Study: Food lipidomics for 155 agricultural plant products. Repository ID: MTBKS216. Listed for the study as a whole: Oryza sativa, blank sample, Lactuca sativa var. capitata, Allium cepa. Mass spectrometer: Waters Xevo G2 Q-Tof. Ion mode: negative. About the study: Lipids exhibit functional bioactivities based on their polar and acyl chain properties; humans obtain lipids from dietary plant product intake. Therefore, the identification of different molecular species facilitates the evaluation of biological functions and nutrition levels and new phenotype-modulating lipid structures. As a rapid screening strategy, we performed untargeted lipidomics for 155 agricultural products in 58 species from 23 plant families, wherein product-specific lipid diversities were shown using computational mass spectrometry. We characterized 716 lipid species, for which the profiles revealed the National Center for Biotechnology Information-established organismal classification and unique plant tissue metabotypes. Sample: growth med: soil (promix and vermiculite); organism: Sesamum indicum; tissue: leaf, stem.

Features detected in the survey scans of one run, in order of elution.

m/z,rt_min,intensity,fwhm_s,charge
187.942,8.71,3.3e2,2,-
112.998,8.71,2.1e2,3,-
197.809,8.71,4.8e2,3,-
324.710,8.71,1.3e2,2,-
485.286,8.72,2.2e2,2,-
243.896,8.72,2.0e2,3,-
257.821,8.72,1.9e2,2,-
758.461,8.72,1.2e2,2,-
139.007,8.72,1.6e2,3,-
573.527,8.73,2.0e2,1,-
162.844,8.73,1.6e2,1,-
669.449,8.73,3.4e2,3,-
300.211,8.73,2.2e2,2,-
160.979,8.73,2.1e2,1,-
116.928,8.74,4.0e2,2,-
937.536,8.74,2.0e2,4,-
144.885,8.74,1.8e2,3,-
199.809,8.74,2.0e2,3,-
134.042,8.74,2.0e2,1,-
695.463,8.75,3.3e2,4,-
134.032,8.75,2.1e2,2,-
322.719,8.75,3.4e2,2,-
255.820,8.76,2.6e2,2,-
124.051,8.76,2.4e2,2,-
300.208,8.76,2.4e2,2,-
106.042,8.77,2.1e2,3,-
322.707,8.77,3.1e2,1,-
159.976,8.77,2.2e2,6,-
136.047,8.78,1.7e2,3,-
344.188,8.78,1.4e2,2,-
197.807,8.78,4.0e2,5,-
101.934,8.78,3.1e2,2,-
324.716,8.78,2.7e2,2,-
144.885,8.79,5.1e2,3,-
121.039,8.79,3.0e2,2,-
142.881,8.79,3.1e2,3,-
239.125,8.79,2.2e2,3,-
322.715,8.80,3.2e2,3,-
573.526,8.80,1.2e2,2,-
219.847,8.81,4.4e2,6,-
